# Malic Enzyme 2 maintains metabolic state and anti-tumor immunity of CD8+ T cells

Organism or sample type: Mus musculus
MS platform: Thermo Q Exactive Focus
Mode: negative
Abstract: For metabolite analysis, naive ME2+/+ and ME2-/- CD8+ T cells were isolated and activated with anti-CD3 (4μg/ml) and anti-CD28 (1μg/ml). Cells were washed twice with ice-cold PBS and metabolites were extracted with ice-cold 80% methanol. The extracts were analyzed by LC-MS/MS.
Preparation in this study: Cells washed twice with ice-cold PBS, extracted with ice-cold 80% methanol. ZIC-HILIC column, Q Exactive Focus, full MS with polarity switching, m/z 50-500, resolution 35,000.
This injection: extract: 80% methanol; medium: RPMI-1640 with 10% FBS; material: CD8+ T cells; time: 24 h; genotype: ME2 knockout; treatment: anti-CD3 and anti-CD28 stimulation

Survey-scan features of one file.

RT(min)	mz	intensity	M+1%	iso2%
14.62	462.855	1.5e7	-	-
14.62	302.903	8.7e6	-	-
14.62	380.935	6.6e6	-	-
14.62	544.775	6.0e6	-	-
14.62	362.841	3.7e6	-	-
14.62	708.782	3.6e6	-	-
14.62	626.778	3.5e6	-	-
14.62	246.961	2.7e6	-	-
14.62	686.799	2.5e6	-	-
14.64	96.970	2.5e8	-	-
14.64	424.899	2.7e7	5	-
14.64	200.955	2.2e7	2	-
14.64	268.943	1.2e7	-	-
14.64	566.840	8.1e6	-	-
14.64	402.917	5.3e6	-	-
14.64	648.844	5.0e6	-	-
14.64	610.888	4.0e6	-	-
14.64	611.146	3.9e6	23	-
14.64	633.128	3.6e6	-	-
14.64	305.069	3.6e6	-	-
14.64	730.847	3.5e6	-	-
14.64	410.884	3.4e6	-	-
14.64	677.092	2.7e6	29	-
14.64	484.921	2.7e6	-	-
14.64	655.110	2.5e6	-	-
14.64	304.940	2.5e6	-	-
14.64	528.885	2.4e6	-	-
14.66	141.017	4.9e8	-	-
14.66	282.958	1.0e8	5	2
14.66	506.903	1.8e7	6	5
14.66	588.906	1.1e7	11	-
14.66	692.891	3.6e6	-	-
14.66	492.887	2.8e6	-	-
14.67	364.962	5.9e7	7	2
14.67	468.947	9.5e6	-	-
14.67	386.944	7.3e6	7	-
14.67	350.946	7.3e6	-	-
14.67	670.909	7.1e6	-	-
14.67	432.949	4.9e6	12	-
14.67	774.894	3.2e6	-	-
14.67	514.952	2.9e6	-	-
14.67	752.912	2.9e6	-	-
14.70	127.001	3.7e7	-	-
14.70	446.965	3.4e7	9	3
14.70	528.968	2.0e7	15	4
14.70	550.950	1.3e7	11	5
14.70	856.897	2.5e6	-	-
14.71	140.012	1.8e7	-	-
14.71	467.942	4.0e6	-	-
14.71	259.971	2.8e6	-	-
14.73	326.000	1.7e7	6	-
14.73	222.015	1.5e7	-	-
14.73	408.004	1.1e7	9	-
14.73	490.007	8.0e6	-	-
14.73	304.019	6.5e6	-	-
14.73	243.997	4.3e6	-	-
14.73	385.938	4.1e6	-	-
14.73	549.945	2.9e6	-	-
14.73	631.948	2.8e6	-	-
14.73	303.935	2.4e6	-	-
14.75	572.010	5.3e6	-	-
14.75	654.014	3.9e6	-	-
14.75	591.952	3.4e6	-	-
14.75	736.017	2.5e6	-	-
14.77	610.971	1.1e7	14	-
14.77	754.949	2.4e6	-	-
14.79	78.959	2.3e7	-	-
14.79	673.955	2.6e6	41	-
14.81	141.017	8.1e8	-	-
14.81	714.956	1.3e7	18	-
14.81	692.974	3.2e6	21	-
14.81	623.970	2.3e6	-	-
14.83	632.953	1.5e7	-	-
14.83	796.960	7.5e6	21	-
14.83	726.978	4.4e6	-	-
14.83	836.952	2.4e6	62	-
14.85	685.977	4.7e6	47	-
14.85	644.975	3.9e6	-	-
14.85	527.971	3.3e6	-	-
14.85	631.957	2.9e6	-	-
14.85	426.023	2.8e6	-	-
14.85	141.040	2.7e6	-	-
14.85	299.007	2.7e6	-	-
14.87	549.954	4.0e6	-	-
14.87	263.476	2.8e6	-	-
14.87	560.979	2.4e6	-	-
14.91	849.983	2.7e6	-	-
14.93	141.017	7.0e8	5	-
14.93	209.005	6.1e6	-	-
14.94	373.011	1.7e7	-	-
14.94	878.963	5.2e6	-	-
14.94	960.966	2.8e6	-	-
15.00	291.008	1.4e7	-	-
15.00	767.980	4.4e6	-	-
15.02	141.017	9.6e8	4	1
15.02	127.001	3.5e7	-	-
15.02	603.974	3.2e6	-	-
15.04	619.021	8.7e6	-	-
15.04	890.984	2.4e6	-	-
15.06	455.014	1.3e7	-	-
15.06	783.027	4.1e6	-	-
15.06	879.004	2.8e6	63	-
15.08	808.982	3.4e6	-	-
15.08	865.030	3.1e6	22	36
15.08	838.000	2.3e6	-	-
15.10	642.982	3.0e6	-	-
15.12	537.018	1.1e7	-	-
15.12	904.010	4.3e6	-	-
15.12	469.039	3.1e6	-	-
15.14	961.049	1.2e7	-	-
15.14	701.024	7.5e6	23	-
15.14	850.025	6.3e6	-	-
15.14	727.020	4.5e6	-	-
15.14	838.044	3.4e6	-	-
15.14	780.504	2.7e6	-	-
15.14	223.023	2.4e6	-	-
15.15	141.021	6.6e6	-	-
15.15	862.005	5.1e6	-	-
15.15	141.041	3.2e6	-	-
15.15	809.525	3.0e6	-	-
15.17	796.998	2.7e6	-	-
15.19	656.998	3.0e7	-	-
15.19	798.046	9.7e6	28	-
15.19	768.022	5.3e6	61	-
15.19	962.052	3.3e6	27	-
15.19	714.998	2.8e6	-	-
15.21	141.017	9.6e8	-	-
15.21	387.027	2.9e8	-	-
15.21	305.024	2.6e8	-	-
15.21	469.030	2.0e8	14	-
15.21	551.034	1.5e8	17	4
15.21	223.020	1.4e8	6	-
15.21	127.001	3.0e7	-	-
15.21	574.995	2.6e7	-	-
15.21	427.019	2.2e7	-	-
15.21	263.013	1.3e7	9	-
15.21	809.023	6.4e6	-	-
15.21	591.026	6.0e6	-	-
15.21	985.010	5.4e6	32	-
15.21	70.338	4.9e6	-	-
15.21	755.996	3.4e6	-	-
15.21	891.528	2.9e6	-	-
15.21	346.019	2.8e6	-	-
15.21	832.985	2.7e6	-	-
15.23	903.509	2.6e6	-	-
15.29	633.037	1.1e8	-	-
15.29	797.043	4.1e7	-	-
15.29	388.030	3.3e7	19	-
15.29	739.001	2.8e7	19	6
15.29	821.004	2.3e7	-	-
15.29	635.041	5.1e6	-	-
15.31	658.001	5.2e6	27	-
15.31	575.998	4.3e6	29	-
15.31	615.996	4.2e6	-	-
15.31	668.978	3.1e6	-	-
15.31	821.505	2.8e6	-	-
15.32	141.017	9.3e8	5	-
15.32	697.999	7.1e6	45	-
15.32	471.035	6.1e6	-	-
15.32	920.047	4.5e6	-	-
15.32	844.965	3.6e6	-	-
15.32	944.008	3.1e6	29	-
15.32	428.023	2.8e6	-	-
15.32	850.526	2.8e6	-	-
15.32	739.502	2.6e6	-	-
15.32	862.507	2.6e6	-	-
15.32	657.500	2.4e6	-	-
15.34	715.040	7.8e7	21	6
15.34	142.020	4.1e7	2	-
15.34	879.046	2.6e7	24	-
15.34	634.040	2.0e7	-	-
15.34	509.023	1.6e7	16	-
15.34	891.026	5.2e6	-	-
15.34	932.028	4.2e6	61	-
15.34	79.449	3.3e6	-	-
15.34	686.019	2.4e6	-	-
15.36	306.027	2.3e7	19	-
15.36	903.007	1.6e7	-	-
15.36	780.002	7.1e6	-	-
15.36	822.007	5.0e6	-	-
15.36	141.022	3.1e6	-	-
15.38	492.991	1.8e7	16	-
15.38	926.968	4.4e6	-	-
15.38	709.980	4.1e6	-	-
15.38	750.981	3.8e6	47	-
15.38	791.983	3.3e6	-	-
15.40	345.016	2.7e7	-	-
15.40	410.988	2.0e7	-	-
15.40	614.987	5.1e6	-	-
15.40	696.990	4.3e6	-	-
15.40	762.962	3.1e6	-	-
15.40	778.993	2.9e6	-	-
15.42	328.985	1.2e7	8	-
15.42	99.006	9.7e6	-	-
15.42	119.017	6.0e6	-	-
15.42	181.010	5.7e6	-	-
15.42	532.984	4.7e6	16	-
15.42	450.981	3.2e6	-	-
15.42	680.959	2.4e6	-	-
15.44	246.982	1.1e7	5	-
15.44	368.977	3.1e6	-	-
15.44	176.984	2.6e6	-	-
15.52	141.017	8.2e7	-	-
15.54	78.959	5.4e6	-	-
15.55	96.970	1.3e7	-	-
15.61	96.970	1.1e7	-	-
15.63	94.981	6.3e6	-	-
15.71	96.970	1.1e7	-	-
15.71	94.981	6.6e6	-	-
15.72	141.017	4.3e7	-	-
15.72	78.959	4.4e6	-	-
15.75	141.017	3.4e7	-	-
15.81	217.004	1.2e7	-	-
15.87	94.981	6.0e6	-	-
15.90	78.959	4.1e6	-	-
15.92	174.993	2.4e6	-	-
16.00	96.970	9.0e6	-	-
16.04	141.017	2.3e7	-	-
16.04	217.004	1.3e7	-	-
16.04	94.981	5.8e6	-	-
16.07	94.981	5.9e6	-	-
16.10	217.004	1.4e7	-	-
16.14	96.970	8.5e6	-	-
16.15	78.959	3.7e6	-	-
16.23	78.959	3.6e6	-	-
16.24	96.970	7.9e6	-	-
16.27	217.004	1.5e7	-	-
16.30	174.993	3.1e6	-	-
16.32	141.017	2.0e7	-	-
16.36	106.041	2.6e6	-	-
16.39	96.970	8.0e6	-	-
16.39	119.017	2.6e6	-	-
16.41	89.025	4.0e6	-	-
16.42	78.959	3.5e6	-	-
16.42	174.993	3.2e6	-	-
16.45	217.004	1.6e7	-	-
16.45	94.981	5.5e6	-	-
16.52	217.004	1.6e7	-	-
16.52	96.970	8.2e6	-	-
16.56	78.959	3.2e6	-	-
16.61	217.004	1.6e7	-	-
16.61	78.959	3.3e6	-	-
16.61	119.017	2.7e6	-	-
16.64	89.025	4.1e6	-	-
16.68	94.981	5.2e6	-	-
16.73	217.004	1.7e7	-	-
16.73	141.017	1.6e7	-	-
16.73	96.970	7.4e6	-	-
16.82	89.025	4.0e6	-	-
16.88	141.017	1.6e7	-	-
16.88	96.970	7.4e6	-	-
16.88	94.981	6.7e6	-	-
16.88	174.993	3.4e6	5	-
16.88	78.959	3.1e6	-	-
16.99	131.083	4.3e6	-	-
16.99	89.025	3.6e6	-	-
17.02	96.970	6.2e6	-	-
17.05	89.025	4.3e6	-	-
17.05	78.959	2.6e6	-	-
17.15	94.981	6.4e6	-	-
17.15	96.970	5.4e6	-	-
17.20	141.017	1.3e7	5	-
17.20	78.959	2.4e6	-	-
17.21	96.970	5.4e6	-	-
17.26	89.025	4.0e6	-	-
17.29	96.970	5.0e6	-	-
17.32	78.959	2.4e6	-	-
17.34	141.017	1.3e7	-	-
17.38	119.017	3.0e6	-	-
17.40	94.981	7.0e6	-	-
17.46	89.025	4.3e6	-	-
17.55	217.004	1.5e7	-	-
17.58	94.981	7.4e6	-	-
17.58	131.083	3.5e6	7	-
17.60	173.105	1.2e7	6	1
17.60	89.025	4.2e6	-	-
17.60	119.017	3.2e6	-	-
17.64	141.017	1.2e7	-	-
17.64	172.958	2.4e6	-	-
17.67	89.025	4.1e6	-	-
17.69	94.981	6.7e6	-	-
17.73	119.017	3.2e6	-	-
17.78	141.017	1.1e7	-	-
17.79	217.004	1.6e7	-	-
17.79	96.970	4.1e6	-	-
17.90	141.017	1.1e7	-	-
17.91	89.025	4.2e6	-	-
17.94	94.981	6.5e6	-	-
17.99	94.981	6.8e6	-	-
18.05	217.004	1.5e7	-	-
18.13	94.981	7.3e6	-	-
18.17	94.981	6.5e6	-	-
18.17	89.025	3.7e6	-	-
18.23	141.017	9.5e6	-	-
18.34	96.970	3.2e6	-	-
18.36	94.981	6.7e6	-	-
18.37	217.004	1.5e7	-	-
18.42	217.004	1.4e7	-	-
18.45	141.017	1.0e7	-	-
18.52	217.004	1.5e7	-	-
18.52	96.970	3.5e6	-	-
18.58	89.025	4.3e6	-	-
18.64	96.970	3.3e6	-	-
18.66	94.981	6.8e6	-	-
18.72	96.970	3.3e6	-	-
18.74	94.981	6.8e6	-	-
18.74	119.017	2.9e6	-	-
18.78	141.017	9.5e6	-	-
18.80	217.004	1.5e7	-	-
18.83	96.970	3.5e6	-	-
18.90	172.958	2.4e6	-	-
18.92	94.981	6.7e6	-	-
18.92	119.017	2.8e6	-	-
18.94	217.004	1.6e7	-	-
18.95	141.017	8.9e6	5	-
18.95	94.981	7.0e6	-	-
18.98	89.025	4.2e6	-	-
19.06	141.017	8.5e6	-	-
19.07	94.981	6.6e6	-	-
19.15	89.025	4.3e6	-	-
19.18	217.004	1.5e7	-	-
19.19	141.017	8.4e6	-	-
19.22	94.981	6.4e6	-	-
19.25	94.981	6.7e6	-	-
19.25	96.970	3.2e6	-	-
19.33	141.017	8.3e6	-	-
19.45	217.004	1.5e7	-	-
19.45	141.017	7.9e6	-	-
19.45	201.026	3.9e6	-	-
19.47	89.025	4.4e6	-	-
19.48	141.017	7.9e6	-	-
19.54	89.025	4.6e6	-	-
19.54	96.970	3.1e6	-	-
19.61	96.970	2.7e6	-	-
19.74	217.004	1.5e7	-	-
19.82	94.981	6.9e6	-	-
19.82	89.025	4.1e6	-	-
19.83	141.017	7.5e6	-	-
19.85	94.981	6.3e6	-	-
19.89	119.017	2.5e6	-	-
19.91	89.025	4.7e6	-	-
19.96	217.004	1.5e7	-	-
20.02	119.017	2.5e6	-	-
20.05	217.004	1.4e7	-	-
20.09	89.025	4.8e6	-	-
20.09	119.017	2.5e6	-	-
20.11	217.004	1.5e7	-	-
20.11	94.981	6.3e6	-	-
20.11	172.958	2.8e6	-	-
20.18	94.981	5.6e6	-	-
20.24	89.025	4.5e6	-	-
20.29	89.025	4.6e6	-	-
20.32	217.004	1.4e7	6	-
20.32	119.017	2.4e6	-	-
20.43	94.981	6.7e6	-	-
20.46	89.025	4.7e6	-	-
20.60	217.004	1.3e7	-	-
20.60	141.017	6.5e6	-	-
20.60	89.025	4.6e6	-	-
20.73	141.017	6.1e6	-	-
20.82	89.025	4.7e6	-	-
20.84	217.004	1.3e7	-	-
20.84	119.017	2.3e6	-	-
20.90	217.004	1.2e7	-	-
20.99	94.981	7.0e6	-	-
20.99	89.025	4.8e6	-	-
21.11	94.981	6.8e6	-	-
21.14	89.025	4.8e6	-	-
21.20	94.981	7.3e6	-	-
21.28	94.981	6.3e6	-	-
21.36	89.025	4.7e6	-	-
21.37	94.981	7.0e6	-	-
21.49	89.025	4.6e6	-	-
21.58	94.981	6.8e6	-	-
21.58	89.025	4.7e6	-	-
21.65	89.025	4.9e6	-	-
21.77	94.981	7.2e6	-	-
21.81	94.981	7.5e6	-	-
21.87	94.981	6.9e6	-	-
21.96	94.981	7.2e6	-	-
22.02	119.017	2.7e6	-	-
22.12	94.981	7.5e6	-	-
22.15	119.017	2.7e6	-	-
22.28	89.025	4.6e6	-	-
22.30	94.981	6.6e6	-	-
22.36	94.981	7.6e6	-	-
22.41	94.981	8.2e6	-	-
22.41	119.017	2.8e6	-	-
22.47	94.981	7.7e6	-	-
22.54	89.025	4.6e6	-	-
22.73	89.025	4.5e6	-	-
22.79	94.981	7.3e6	-	-
22.79	119.017	2.7e6	-	-
22.82	94.981	7.5e6	-	-
22.97	94.981	8.2e6	-	-
22.97	119.017	3.0e6	-	-
23.09	94.981	7.5e6	-	-
23.12	94.981	6.5e6	-	-
23.12	89.025	4.6e6	-	-
23.17	119.017	2.9e6	-	-
